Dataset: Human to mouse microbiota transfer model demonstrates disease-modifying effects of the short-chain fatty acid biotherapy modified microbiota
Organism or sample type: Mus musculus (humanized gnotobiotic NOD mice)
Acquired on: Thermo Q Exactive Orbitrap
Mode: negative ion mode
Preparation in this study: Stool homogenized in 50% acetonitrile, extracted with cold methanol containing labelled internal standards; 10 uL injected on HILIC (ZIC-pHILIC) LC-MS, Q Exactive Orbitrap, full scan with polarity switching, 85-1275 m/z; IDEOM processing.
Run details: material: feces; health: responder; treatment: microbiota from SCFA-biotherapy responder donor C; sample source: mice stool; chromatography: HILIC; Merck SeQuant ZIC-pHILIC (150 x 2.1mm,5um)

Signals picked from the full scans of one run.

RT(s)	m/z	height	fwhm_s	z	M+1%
561	190.0179	2.4e6	19	-	-
561	223.0642	1.4e6	21	-	-
561	335.0608	1.3e6	14	-	-
561	292.1403	9.6e5	22	-	-
561	239.1035	7.2e5	16	-	-
561	135.0308	5.9e5	13	-	-
561	387.1402	3.4e5	33	-	-
561	359.0994	3.2e5	53	-	-
561	332.0965	2.9e5	24	-	-
562	333.0801	3.2e5	25	-	-
563	598.1488	1.4e6	37	1	28
563	173.0933	5.9e5	23	-	-
563	799.1713	4.4e5	18	-	-
563	407.1117	3.1e5	23	-	-
564	121.0294	1.5e6	15	-	-
564	163.0612	1.5e6	30	-	-
564	121.0582	1.1e6	15	-	-
564	399.0819	1.1e6	21	2	59
564	174.0771	9.7e5	59	-	-
564	116.0716	7.1e5	26	-	-
564	150.0559	6.8e5	24	-	-
564	240.0281	6.0e5	14	-	-
564	123.0563	3.7e5	28	-	-
564	453.1014	7.3e5	18	-	-
564	371.0768	6.9e5	10	-	-
564	374.1570	6.1e5	48	-	-
565	276.0736	2.7e6	16	1	14
565	199.0612	2.4e6	26	1	12
565	213.0516	2.2e6	17	-	-
565	332.0774	1.5e6	17	-	-
565	223.1086	1.3e6	17	-	-
565	428.1787	3.6e5	80	-	-
565	271.1303	3.4e5	27	-	-
565	147.0298	2.4e5	9	-	-
566	381.1303	4.3e5	49	-	-
566	225.0405	4.1e5	16	-	-
566	299.1246	3.4e5	39	-	-
566	377.1558	3.3e5	44	-	-
566	147.0569	2.6e5	7	-	-
567	126.0196	1.5e6	16	-	-
567	275.0717	7.5e5	24	-	-
567	195.0664	6.5e5	22	-	-
567	185.1057	4.4e5	35	-	-
567	181.0982	3.4e5	42	-	-
567	249.0983	2.8e5	74	-	-
567	125.0436	2.7e5	4	-	-
568	213.0881	1.0e6	19	-	-
568	267.0475	8.6e5	17	-	-
568	257.0455	5.0e5	15	-	-
568	232.0284	4.9e5	82	-	-
568	195.5695	4.1e5	11	-	-
568	227.0231	3.2e5	19	-	-
568	290.1439	3.1e5	15	-	-
568	304.0497	2.5e5	18	-	-
568	326.0884	2.5e5	24	-	-
569	123.0451	8.7e5	17	-	-
569	285.0612	6.1e5	43	-	-
569	201.0227	3.8e5	14	-	-
569	337.1403	3.6e5	87	-	-
569	313.1154	3.5e5	32	-	-
569	159.0775	2.6e5	16	-	-
569	249.0407	2.5e5	15	-	-
570	204.0511	1.2e6	25	-	-
570	301.1402	4.2e5	24	-	-
570	153.0377	2.8e5	19	-	-
570	205.0910	2.7e5	52	-	-
571	201.0515	7.4e5	18	-	-
571	110.0246	5.2e5	13	-	-
571	135.0450	5.2e5	19	-	-
571	163.0400	3.7e5	16	-	-
571	413.0803	3.5e5	25	-	-
571	389.1090	3.5e5	21	-	-
571	334.1410	3.2e5	47	-	-
571	291.0719	2.7e5	18	-	-
571	214.1196	2.6e5	10	-	-
572	289.1406	1.7e6	15	-	-
572	255.0873	1.6e6	20	-	-
572	221.0457	7.0e5	14	-	-
572	198.0234	5.0e5	15	-	-
572	376.1167	3.5e5	24	-	-
572	103.0399	3.0e5	43	-	-
572	413.1653	2.7e5	14	-	-
573	164.0577	2.0e6	14	-	-
573	208.0284	1.4e6	15	-	-
573	403.1719	1.3e6	32	1	20
573	353.1714	4.1e5	18	-	-
573	122.0660	3.8e5	20	-	-
573	368.0988	3.7e5	34	-	-
573	383.1574	3.5e5	26	-	-
573	107.0501	3.4e5	13	-	-
574	183.0661	2.4e6	16	-	-
574	207.0505	4.7e5	36	-	-
574	392.1462	3.9e5	34	-	-
574	410.1565	2.6e5	15	-	-
574	428.5884	2.5e5	8	-	-
575	246.0982	2.1e6	33	-	-
575	133.0506	2.1e6	39	-	-
575	323.1366	1.7e6	31	-	-
575	356.1468	8.7e5	59	-	-
575	306.1011	5.7e5	19	1	35
